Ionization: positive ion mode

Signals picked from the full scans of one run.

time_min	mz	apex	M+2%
14.90	298.095	5.1e0	-
14.90	575.443	4.1e0	-
14.90	401.312	3.0e0	-
14.91	487.378	6.1e0	-
14.93	391.301	2.3e1	-
14.93	527.452	5.1e0	-
14.95	111.527	8.1e0	-
14.95	108.912	7.1e0	-
14.96	147.938	2.3e1	-
14.96	427.400	2.0e1	-
14.96	111.523	1.3e1	-
14.98	106.911	9.1e0	-
15.00	284.926	1.9e1	-
15.00	484.401	1.2e1	-
15.01	186.989	2.1e1	-
15.01	482.422	1.6e1	-
15.01	102.079	8.1e0	-
15.01	424.381	7.5e0	-
15.01	663.489	6.1e0	-
15.03	149.029	1.2e1	-
15.03	673.544	6.1e0	-
15.03	185.934	5.1e0	-
15.05	135.981	1.7e1	-
15.05	137.973	1.3e1	-
15.05	136.033	6.1e0	-
15.07	570.477	2.0e1	-
15.07	102.969	6.1e0	-
15.08	338.355	2.1e1	-
15.08	270.299	1.1e1	-
15.08	335.301	1.1e1	-
15.10	927.282	1.3e1	-
15.10	116.975	1.1e1	-
15.10	141.993	1.1e1	-
15.10	102.013	4.7e0	-
15.12	620.298	1.3e1	-
15.12	112.522	1.3e1	-
15.12	597.499	5.1e0	-
15.12	109.517	5.1e0	-
15.12	153.968	4.1e0	-
15.13	186.992	1.8e1	-
15.13	170.109	1.5e1	-
15.13	113.020	1.0e1	-
15.13	291.901	4.1e0	-
15.15	102.097	2.0e1	-
15.15	156.996	1.2e1	-
15.17	536.190	1.2e1	-
15.19	135.978	2.3e1	-
15.19	224.003	2.2e1	-
15.19	760.597	1.2e1	-
15.19	102.131	7.4e0	-
15.19	242.896	5.1e0	-
15.20	614.512	1.8e1	-
15.20	112.090	4.1e0	-
15.22	223.999	2.2e1	-
15.22	658.539	2.0e1	-
15.22	927.272	1.8e1	-
15.22	106.915	1.5e1	-
15.24	427.395	2.1e1	-
15.24	144.988	1.4e1	-
15.25	170.103	1.1e1	-
15.25	185.993	5.1e0	-
15.25	1147.348	3.0e0	-
15.27	183.972	1.6e1	-
15.27	663.488	1.0e1	-
15.27	746.600	1.0e1	-
15.27	610.219	7.4e0	-
15.27	304.902	7.1e0	-
15.27	378.367	6.1e0	-
15.27	383.206	6.1e0	-
15.29	702.576	1.9e1	-
15.29	928.304	1.8e1	-
15.29	142.997	1.7e1	-
15.29	125.977	5.1e0	-
15.30	108.521	1.6e1	-
15.30	484.404	1.4e1	-
15.30	170.106	1.3e1	-
15.30	136.030	1.0e1	-
15.32	427.403	1.6e1	-
15.32	108.912	1.6e1	-
15.32	137.970	1.3e1	-
15.32	124.971	6.1e0	-
15.32	392.307	6.0e0	-
15.34	717.229	7.4e0	-
15.34	685.235	5.1e0	-
15.36	103.967	1.2e1	-
15.36	428.393	7.6e0	-
15.37	537.182	1.6e1	-
15.37	598.521	5.1e0	-
15.39	519.164	8.1e0	-
15.39	118.966	7.3e0	-
15.39	102.014	6.1e0	-
15.39	100.473	4.5e0	-
15.41	241.896	2.0e1	-
15.42	540.475	1.3e1	-
15.42	112.520	9.5e0	-
15.42	553.445	7.1e0	-
15.42	142.108	5.1e0	-
15.44	102.512	1.4e1	-
15.44	100.081	6.1e0	-
15.46	427.394	2.3e1	-
